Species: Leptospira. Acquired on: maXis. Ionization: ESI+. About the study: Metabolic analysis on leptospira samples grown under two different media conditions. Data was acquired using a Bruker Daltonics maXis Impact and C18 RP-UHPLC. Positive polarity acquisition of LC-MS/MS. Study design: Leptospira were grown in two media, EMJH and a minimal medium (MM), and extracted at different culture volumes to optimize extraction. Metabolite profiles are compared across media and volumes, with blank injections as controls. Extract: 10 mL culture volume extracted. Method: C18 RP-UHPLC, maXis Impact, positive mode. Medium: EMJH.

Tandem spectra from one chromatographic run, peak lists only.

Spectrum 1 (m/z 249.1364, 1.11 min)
mz = [81.045,106.067,122.073,123.081,132.960,133.079,134.072,137.080,148.088,149.093,159.080,160.089,161.073,161.093,162.104,168.925,170.916,171.081,173.095,174.104,175.104,176.081,176.107,178.100,186.104,186.936,188.926,189.115,190.120,202.099,203.130,203.939,204.111,219.125,247.120,249.136];
I = [7,6,7,6,7,15,16,8,27,7,5,22,10,9,10,9,7,12,9,80,17,14,17,14,19,19,6,33,13,21,9,8,9,81,32,100];

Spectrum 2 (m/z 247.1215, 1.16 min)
mz = [106.066,123.079,132.961,133.075,135.085,137.081,137.963,146.079,149.076,150.971,159.078,160.089,161.072,162.075,166.086,170.914,173.096,173.925,174.104,175.099,178.099,184.089,188.926,189.070,189.116,190.968,202.099,203.102,203.941,204.106,205.933,206.938,217.107,219.126,220.130,247.121];
I = [11,7,5,15,5,7,5,5,5,6,6,67,19,6,7,7,5,5,88,14,13,6,31,5,18,8,84,5,10,5,5,5,9,44,5,100];

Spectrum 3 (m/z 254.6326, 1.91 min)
mz = [70.064,84.046,93.070,102.055,103.055,116.072,120.082,121.085,132.961,141.068,158.098,159.081,169.935,170.918,175.120,180.907,183.920,184.931,187.925,188.928,201.922,203.941,205.931,213.926];
I = [8,15,6,15,44,23,100,6,11,14,8,16,20,27,13,5,9,7,12,40,13,14,11,15];

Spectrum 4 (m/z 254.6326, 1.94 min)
mz = [70.066,84.045,93.071,102.057,103.055,104.058,116.070,120.082,121.085,132.959,141.066,150.970,158.099,159.080,167.920,168.929,169.926,170.914,175.123,183.914,185.927,186.938,187.074,187.921,188.926,201.926,203.942,205.929,206.938,213.923,219.939,227.105,252.100];
I = [11,6,8,5,50,4,12,100,5,7,10,10,8,9,4,6,8,13,6,5,5,5,5,9,37,8,12,7,6,8,4,5,4];

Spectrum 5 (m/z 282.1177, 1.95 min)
mz = [82.055,95.062,96.059,110.072,122.074,123.080,124.088,136.935,137.084,139.101,144.049,170.916,171.923,187.921,188.925,192.067,193.934,204.115,205.934,208.884,211.944,221.141,233.922,253.116,263.911];
I = [6,6,5,49,5,100,46,5,8,6,12,10,12,5,13,7,5,10,8,5,14,14,10,19,8];

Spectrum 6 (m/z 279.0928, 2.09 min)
mz = [102.039,110.074,122.071,123.081,124.086,127.037,135.068,136.055,138.068,144.049,145.018,159.061,163.027,163.063,169.934,170.917,171.924,179.052,181.041,183.063,187.099,188.926,189.042,193.930,203.941,207.055,210.073,213.925,219.068,220.080,233.084,248.073,251.099,252.099,261.085,279.094];
I = [5,7,5,34,5,3,7,3,3,8,5,4,4,9,3,6,4,4,5,17,5,7,3,6,5,7,17,5,7,19,5,9,53,8,7,100];

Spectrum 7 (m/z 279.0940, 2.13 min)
mz = [102.039,123.081,126.038,127.038,132.052,135.067,138.068,144.049,151.919,159.059,163.064,165.049,169.933,171.922,179.054,183.061,183.914,188.930,195.913,203.939,206.937,210.069,211.940,213.925,219.069,220.080,233.088,248.073,251.097,252.100,253.101,261.083,279.095];
I = [4,24,5,4,3,8,6,6,3,7,5,5,8,4,8,14,6,10,4,6,4,7,8,6,5,22,9,7,39,5,4,12,100];

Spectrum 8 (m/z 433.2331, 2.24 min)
mz = [72.081,84.045,102.055,106.052,183.116,201.125,202.129,205.122,229.121,230.127];
I = [21,5,12,5,19,100,8,20,68,8];

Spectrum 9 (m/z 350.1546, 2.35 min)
mz = [86.097,88.040,93.046,102.056,110.072,141.104,155.115,156.079,156.107,159.077,187.096,188.102,201.124,202.134,221.106,249.101,267.110];
I = [7,4,3,3,27,6,4,37,4,6,100,11,21,4,4,4,5];

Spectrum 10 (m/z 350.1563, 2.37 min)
mz = [86.098,102.056,110.072,113.107,138.091,156.080,156.104,159.077,187.096,188.098,201.126,221.110,250.105,267.109,285.128];
I = [4,3,30,3,4,25,9,6,100,6,28,5,4,8,4];

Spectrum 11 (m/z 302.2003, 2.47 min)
mz = [81.070,84.082,85.086,95.088,102.093,123.117,124.121,128.108,129.105,133.104,180.892,190.877,226.896,253.882,263.906,302.201];
I = [9,6,4,4,100,32,4,9,4,5,3,4,11,4,6,30];

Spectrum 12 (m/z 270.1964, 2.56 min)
mz = [87.044,98.060,138.130,141.103,166.124,169.102,170.916,183.152,184.154,187.920,188.927,203.940,211.147,212.149,225.177,253.168,270.197];
I = [9,26,14,13,12,5,4,83,11,5,8,5,100,10,4,14,14];
